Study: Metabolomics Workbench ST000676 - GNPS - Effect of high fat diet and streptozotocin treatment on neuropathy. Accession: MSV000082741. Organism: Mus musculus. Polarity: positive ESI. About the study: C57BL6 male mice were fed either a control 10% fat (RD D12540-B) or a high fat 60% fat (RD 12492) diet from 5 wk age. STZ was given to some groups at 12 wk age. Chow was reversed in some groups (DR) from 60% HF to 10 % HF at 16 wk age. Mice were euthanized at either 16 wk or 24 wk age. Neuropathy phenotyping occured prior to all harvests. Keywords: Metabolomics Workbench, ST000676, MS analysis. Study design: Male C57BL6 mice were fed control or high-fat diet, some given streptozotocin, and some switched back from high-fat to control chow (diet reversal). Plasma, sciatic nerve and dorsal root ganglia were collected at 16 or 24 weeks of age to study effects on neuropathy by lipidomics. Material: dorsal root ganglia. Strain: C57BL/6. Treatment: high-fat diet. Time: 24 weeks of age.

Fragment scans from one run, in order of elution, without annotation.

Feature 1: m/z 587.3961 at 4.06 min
masses = { 59.0621, 219.0828, 284.3324, 285.3352, 385.2445, 413.2694, 505.3608, 587.3879 };
heights = { 4, 1, 10, 8, 1, 2, 1, 100 };

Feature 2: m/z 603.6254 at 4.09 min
masses = { 284.3311, 603.6305 };
heights = { 100, 40 };

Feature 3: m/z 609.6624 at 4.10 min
masses = { 284.3322, 285.3357, 326.3435, 609.6642 };
heights = { 100, 8, 31, 33 };

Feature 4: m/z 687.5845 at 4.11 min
masses = { 149.0237, 279.1634, 280.1627, 284.3315, 391.2874, 392.2892, 687.5856 };
heights = { 6, 4, 3, 100, 9, 14, 54 };

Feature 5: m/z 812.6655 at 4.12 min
masses = { 208.0016, 284.3317, 414.2697, 529.3411, 605.5548, 627.5139, 627.5440, 627.5823, 812.6682 };
heights = { 2, 65, 2, 2, 4, 3, 6, 1, 100 };

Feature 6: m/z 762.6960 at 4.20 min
masses = { 184.0734, 185.0755, 284.3308, 413.2658, 479.3741, 577.5064, 702.4068, 762.6984 };
heights = { 11, 2, 100, 3, 4, 9, 2, 77 };

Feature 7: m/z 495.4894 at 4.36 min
masses = { 284.3257, 301.1431, 349.3289, 413.2636, 436.3033, 477.2399, 477.4747, 478.4444, 478.4686, 495.4868 };
heights = { 3, 3, 4, 100, 2, 5, 13, 2, 5, 74 };

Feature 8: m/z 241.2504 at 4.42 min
masses = { 71.9521, 97.1018, 98.9757, 127.0875, 128.0884, 130.0833, 140.0002, 158.0098, 158.9870, 158.9965, 159.0290, 180.9783, 181.0298, 181.0890, 199.1530, 200.0224, 200.0603, 223.1656, 223.1794, 223.9780, 241.2469 };
heights = { 2, 2, 100, 6, 6, 3, 36, 3, 2, 10, 22, 42, 15, 3, 5, 17, 14, 4, 2, 7, 9 };

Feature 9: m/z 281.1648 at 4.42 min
masses = { 121.0285, 122.0341, 123.0332, 149.0228, 150.0260, 151.0276, 205.0817, 206.0853, 207.0921, 281.1660 };
heights = { 5, 3, 3, 55, 83, 100, 4, 5, 19, 18 };

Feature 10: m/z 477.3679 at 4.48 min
masses = { 59.0618, 135.0773, 139.1249, 149.0560, 185.0837, 376.2846, 376.3137, 391.2805, 403.3836, 416.2510, 436.3096, 436.3358, 459.4371, 460.2679, 477.3694 };
heights = { 19, 4, 3, 2, 2, 32, 10, 5, 5, 4, 100, 5, 13, 15, 83 };

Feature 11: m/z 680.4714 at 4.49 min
masses = { 343.3480, 383.1445, 495.2680, 551.3265, 607.3882, 663.4514 };
heights = { 24, 2, 16, 20, 27, 100 };

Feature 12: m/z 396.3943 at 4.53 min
masses = { 59.0632, 270.3192, 338.3435, 378.3684, 379.3606, 396.3943 };
heights = { 100, 2, 18, 2, 3, 92 };

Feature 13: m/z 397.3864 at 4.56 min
masses = { 59.0622, 60.0649, 60.0802, 60.0917, 81.0677, 83.0854, 95.0856, 97.1003, 125.0954, 155.0320, 173.0411, 191.1846, 209.1819, 285.1745, 303.3167, 321.3074, 321.3237, 338.3427, 339.3510, 380.3591 };
heights = { 49, 7, 3, 2, 2, 2, 4, 2, 5, 5, 7, 3, 3, 10, 3, 3, 5, 100, 7, 7 };

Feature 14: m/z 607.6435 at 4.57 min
masses = { 132.1451, 184.0712, 270.3157, 284.3290, 298.3489, 473.3150, 547.3646, 551.3372 };
heights = { 4, 3, 100, 6, 2, 2, 11, 3 };

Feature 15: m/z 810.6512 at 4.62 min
masses = { 338.3427, 338.3778, 361.1950, 417.2548, 473.3180, 810.6516 };
heights = { 5, 26, 15, 29, 100, 76 };

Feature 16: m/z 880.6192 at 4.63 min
masses = { 361.1944, 417.2546, 473.3178, 490.3443, 695.5013, 880.6184 };
heights = { 5, 10, 100, 23, 54, 11 };

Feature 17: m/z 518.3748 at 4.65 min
masses = { 249.0669, 305.1277, 361.1931, 417.2527, 473.3166, 518.3768 };
heights = { 4, 10, 49, 43, 88, 100 };

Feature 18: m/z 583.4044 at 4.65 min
masses = { 111.0920, 246.1143, 270.3130, 270.3286, 271.3182, 272.3221, 523.1026, 583.4012 };
heights = { 46, 2, 10, 2, 26, 8, 1, 100 };

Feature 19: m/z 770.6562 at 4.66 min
masses = { 184.0738, 296.3336, 297.3336, 298.2986, 298.3102, 298.3477, 361.1835, 361.1923, 361.2087, 380.3651, 380.4140, 380.4429, 417.2448, 417.2764, 418.2361, 418.2707, 432.3131, 433.3042, 473.3185, 474.3028, 474.3323, 475.3278, 491.3335, 491.3498, 492.3316, 492.3551, 726.3252, 770.6577 };
heights = { 4, 4, 4, 1, 4, 54, 1, 6, 1, 3, 3, 1, 7, 2, 1, 1, 2, 1, 25, 1, 13, 20, 3, 2, 2, 3, 2, 100 };

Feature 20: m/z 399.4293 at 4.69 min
masses = { 88.1130, 199.0674, 299.1591, 338.9616, 339.3495, 382.3044, 382.3632, 399.4305 };
heights = { 100, 3, 4, 3, 3, 3, 4, 50 };

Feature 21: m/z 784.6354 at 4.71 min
masses = { 184.0703, 249.0645, 296.3265, 312.3185, 361.1923, 393.2919, 393.3067, 417.2556, 433.2577, 473.3178, 489.3084, 599.4976, 766.6008, 784.6301 };
heights = { 6, 4, 2, 3, 22, 3, 3, 34, 2, 100, 6, 3, 4, 63 };

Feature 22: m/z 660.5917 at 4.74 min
masses = { 270.3153, 660.5924 };
heights = { 100, 15 };

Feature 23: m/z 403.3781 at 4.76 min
masses = { 59.0603, 148.1110, 320.1811, 354.3306, 368.3161, 385.3144 };
heights = { 30, 63, 47, 98, 100, 26 };

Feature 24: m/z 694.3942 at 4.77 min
masses = { 74.0974, 184.0780, 284.3218, 303.1503, 304.1648, 327.2905, 399.3397, 414.2802, 415.2585, 415.2817, 416.2636, 574.3791, 579.5313, 579.5561, 677.5192, 694.4006 };
heights = { 8, 2, 3, 4, 1, 2, 3, 9, 3, 1, 4, 3, 56, 18, 4, 100 };

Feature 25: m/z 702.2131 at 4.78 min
masses = { 147.0635, 207.0337, 221.0928, 223.0641, 267.0031, 281.0522, 284.3334, 297.0830, 315.0876, 341.0163, 355.0696, 369.2444, 371.1014, 391.2879, 419.2521, 429.0934, 445.1209, 463.1382, 503.1173, 519.1252, 519.1495, 644.2953, 651.1362, 667.1697, 667.1942, 667.2139, 685.1860, 702.2123 };
heights = { 1, 3, 2, 7, 8, 8, 2, 5, 2, 16, 33, 1, 46, 2, 2, 31, 27, 2, 1, 2, 3, 1, 3, 5, 5, 1, 3, 100 };

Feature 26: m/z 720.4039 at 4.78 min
masses = { 100.1133, 184.0748, 270.3221, 284.3218, 301.1391, 302.1407, 313.1379, 330.1645, 340.3958, 391.2823, 393.2915, 441.2959, 441.3157, 442.3055, 548.4872, 604.5618, 605.5511, 605.5765, 621.3135, 685.4780, 703.5832 };
heights = { 5, 14, 11, 3, 27, 17, 11, 5, 2, 18, 4, 15, 17, 53, 9, 2, 100, 16, 4, 5, 9 };

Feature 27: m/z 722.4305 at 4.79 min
masses = { 101.1052, 102.1288, 133.0884, 184.0684, 332.2951, 391.2927, 397.2932, 443.3581, 444.3037, 509.2017, 564.4636, 607.5371, 607.5800, 621.2924, 621.3148, 664.4143, 705.4517, 705.4786, 705.5182, 722.4346 };
heights = { 1, 13, 1, 2, 1, 1, 1, 1, 1, 1, 1, 3, 2, 2, 9, 1, 1, 4, 1, 100 };

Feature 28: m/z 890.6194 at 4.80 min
masses = { 270.3157, 718.4850, 803.5416, 873.4920, 890.6199 };
heights = { 69, 5, 2, 2, 100 };

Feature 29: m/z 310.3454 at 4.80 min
masses = { 55.0575, 69.0735, 71.0880, 83.0852, 101.0576, 101.0693, 149.0225, 251.1438, 265.1688, 268.1674, 292.2974, 293.1631, 293.1776, 293.1947, 310.3474 };
heights = { 1, 2, 1, 1, 1, 1, 3, 1, 2, 2, 2, 6, 7, 5, 100 };

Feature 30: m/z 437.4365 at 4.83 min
masses = { 57.0722, 71.0920, 88.1118, 95.0826, 109.1015, 111.0914, 111.1168, 123.1161, 127.1457, 137.1315, 149.0251, 150.0261, 165.1628, 168.0467, 217.0506, 256.9675, 261.0438, 275.1593, 276.1729, 339.2878, 350.3477, 377.0762, 377.1252, 377.1967, 377.2998, 377.3249, 378.1335, 381.2850, 381.3084, 391.2778, 392.2897, 401.2528, 419.2604, 419.3990, 420.3169, 437.4353 };
heights = { 2, 2, 13, 3, 2, 3, 3, 2, 2, 2, 18, 6, 2, 2, 5, 3, 23, 4, 4, 4, 6, 2, 66, 5, 2, 4, 3, 3, 4, 2, 21, 2, 4, 3, 28, 100 };

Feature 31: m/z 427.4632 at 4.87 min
masses = { 59.0622, 83.0500, 88.1108, 101.0700, 102.1295, 105.0286, 111.0456, 129.0531, 149.0271, 165.0983, 173.0946, 185.1226, 275.1590, 284.2969, 297.3405, 326.3384, 339.3405, 354.3742, 354.4009, 368.3559, 369.3690, 383.1741, 409.3714, 409.3895, 409.4237, 409.4688, 410.3860, 410.4169, 410.4568, 427.4674 };
heights = { 3, 4, 7, 2, 67, 4, 8, 5, 4, 3, 3, 1, 5, 11, 13, 42, 15, 25, 2, 12, 26, 14, 16, 6, 2, 20, 11, 14, 4, 100 };

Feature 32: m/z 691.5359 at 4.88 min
masses = { 184.0735, 301.1425, 413.2671, 691.5352 };
heights = { 18, 31, 100, 78 };

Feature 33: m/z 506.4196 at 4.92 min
masses = { 88.1121, 264.0886, 320.1482, 375.2019, 376.1956, 376.2114, 377.2127, 377.2359, 432.2737, 433.2782, 446.3671, 489.3349, 506.4179 };
heights = { 38, 6, 3, 5, 3, 10, 23, 5, 15, 21, 4, 99, 100 };

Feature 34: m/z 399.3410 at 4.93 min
masses = { 57.0763, 59.0631, 71.0892, 88.1147, 111.0439, 119.0919, 121.0220, 129.0522, 147.1167, 175.0145, 187.1436, 193.1938, 199.0726, 213.1573, 219.2191, 255.1969, 256.9591, 281.3117, 282.3233, 283.3200, 295.0754, 299.1570, 299.3165, 311.2681, 338.9614, 339.3474, 342.3307, 343.3401, 343.3525, 346.3444, 354.3693, 367.3645, 381.3265, 381.3488, 381.3662, 382.3800 };
heights = { 16, 19, 10, 21, 39, 10, 19, 88, 14, 19, 13, 10, 18, 10, 10, 61, 30, 49, 12, 75, 12, 37, 22, 17, 62, 63, 26, 15, 13, 22, 27, 23, 36, 100, 36, 36 };

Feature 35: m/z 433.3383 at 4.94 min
masses = { 57.0726, 71.0873, 85.1056, 119.0873, 135.0781, 141.1592, 149.0239, 155.0679, 159.1171, 167.0327, 173.0937, 263.0470, 275.1613, 289.1736, 293.1692, 296.3395, 374.3485, 416.2117, 416.3701 };
heights = { 7, 39, 28, 13, 17, 10, 100, 4, 11, 11, 4, 9, 41, 20, 10, 80, 23, 18, 6 };

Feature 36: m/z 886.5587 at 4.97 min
masses = { 295.2391, 385.2716, 387.2899, 697.5090, 833.5190, 851.5262, 869.5324, 886.5667 };
heights = { 2, 100, 93, 6, 5, 27, 41, 69 };

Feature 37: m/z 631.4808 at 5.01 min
masses = { 59.0642, 85.0755, 145.0875, 145.1048, 146.9865, 284.3257, 301.1443, 352.3653, 352.3970, 353.3439, 353.3568, 353.3957, 353.4142, 358.2537, 376.2575, 385.2502, 411.3750, 426.4006, 443.2031, 443.3377, 443.3658, 468.4216, 512.4134, 530.4210, 555.4037, 555.4252, 571.2669, 571.3130, 572.3793, 573.4030, 573.4366, 614.4932 };
heights = { 29, 7, 7, 31, 20, 5, 16, 31, 37, 10, 6, 24, 7, 30, 58, 11, 15, 46, 8, 16, 93, 39, 13, 17, 9, 86, 18, 29, 100, 22, 77, 46 };

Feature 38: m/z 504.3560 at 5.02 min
masses = { 263.0840, 319.1466, 375.2073, 431.2697, 487.3336, 504.3599 };
heights = { 4, 10, 41, 34, 100, 14 };

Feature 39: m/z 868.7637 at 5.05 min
masses = { 184.0727, 293.2056, 362.2924, 366.4045, 382.4393, 385.2743, 419.3088, 478.3953, 478.4225, 506.2090, 507.2543, 508.2492, 683.5916, 683.6277, 783.5329, 783.5842, 810.6229, 838.4594, 865.8663, 868.7716 };
heights = { 4, 2, 2, 25, 100, 2, 3, 4, 6, 2, 8, 3, 18, 3, 8, 3, 3, 4, 8, 50 };

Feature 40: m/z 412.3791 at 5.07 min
masses = { 55.0550, 59.0654, 69.0722, 83.0875, 88.1104, 97.0973, 97.1033, 111.1119, 125.0972, 139.1484, 223.2402, 254.2872, 282.3166, 296.3362, 301.1383, 324.3102, 324.3263, 324.3490, 338.3788, 338.3934, 341.3593, 352.2392, 352.3645, 353.3508, 354.3487, 354.3642, 371.1113, 377.3680, 394.3902, 394.4111, 394.4416, 394.4763, 395.2644, 395.3936, 412.3763 };
heights = { 3, 8, 13, 5, 5, 6, 2, 2, 12, 4, 4, 12, 18, 2, 3, 6, 10, 5, 6, 4, 5, 5, 2, 5, 6, 12, 2, 14, 5, 3, 100, 3, 6, 76, 81 };
